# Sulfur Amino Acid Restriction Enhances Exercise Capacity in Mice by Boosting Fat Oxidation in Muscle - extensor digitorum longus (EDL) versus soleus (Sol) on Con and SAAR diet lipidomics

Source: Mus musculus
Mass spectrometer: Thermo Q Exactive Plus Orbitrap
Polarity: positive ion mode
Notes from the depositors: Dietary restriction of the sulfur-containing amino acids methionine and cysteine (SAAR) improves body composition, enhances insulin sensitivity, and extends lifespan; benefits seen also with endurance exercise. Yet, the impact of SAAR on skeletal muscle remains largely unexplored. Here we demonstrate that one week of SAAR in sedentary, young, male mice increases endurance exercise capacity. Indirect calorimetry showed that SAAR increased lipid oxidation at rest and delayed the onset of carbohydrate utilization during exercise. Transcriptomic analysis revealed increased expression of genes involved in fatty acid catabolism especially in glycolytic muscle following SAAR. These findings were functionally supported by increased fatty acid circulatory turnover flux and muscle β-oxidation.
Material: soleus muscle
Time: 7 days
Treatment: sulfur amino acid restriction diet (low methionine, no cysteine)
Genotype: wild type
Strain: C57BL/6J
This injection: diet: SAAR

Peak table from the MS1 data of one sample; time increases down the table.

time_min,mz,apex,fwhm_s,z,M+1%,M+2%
7.52,506.333,8.8e4,27,-,-,-
7.52,644.437,7.6e4,7,-,-,-
7.54,664.463,6.1e5,10,1,30,-
7.54,392.279,5.9e5,10,1,28,-
7.54,275.164,4.9e5,10,-,-,-
7.54,327.078,4.5e5,10,-,-,-
7.54,338.232,4.4e5,9,-,-,-
7.54,376.232,3.9e5,13,-,-,-
7.54,506.347,3.6e5,11,1,29,-
7.54,560.394,3.6e5,10,1,42,-
7.54,366.263,2.9e5,9,-,-,-
7.54,267.232,2.1e5,17,-,-,-
7.54,307.094,2.0e5,9,-,-,-
7.54,380.279,1.9e5,10,-,-,-
7.54,344.315,1.9e5,13,-,-,-
7.54,366.300,1.7e5,67,-,-,-
7.54,271.169,1.6e5,24,-,-,-
7.54,512.430,1.4e5,81,-,-,-
7.54,362.269,1.3e5,9,-,-,-
7.54,349.273,1.3e5,66,-,-,-
7.54,407.277,1.2e5,11,-,-,-
7.54,459.266,1.2e5,9,-,-,-
7.54,544.421,1.1e5,13,-,-,-
7.54,524.431,1.0e5,20,-,-,-
7.54,414.285,9.7e4,16,-,-,-
7.56,325.273,3.3e5,20,-,-,-
7.56,419.242,3.2e5,16,1,29,-
7.56,321.263,2.4e5,11,-,-,-
7.56,425.326,1.9e5,13,-,-,-
7.56,632.437,8.0e4,17,-,-,-
7.59,620.436,6.7e5,11,1,33,-
7.59,288.253,5.8e5,13,1,17,-
7.59,416.336,4.5e5,10,-,-,-
7.59,327.159,2.5e5,9,-,-,-
7.59,548.336,2.2e5,9,1,57,-
7.59,498.414,2.0e5,41,-,-,-
7.59,424.211,1.9e5,16,-,-,-
7.59,484.399,1.7e5,79,-,-,-
7.59,942.635,1.5e5,9,-,-,-
7.59,342.300,1.1e5,14,-,-,-
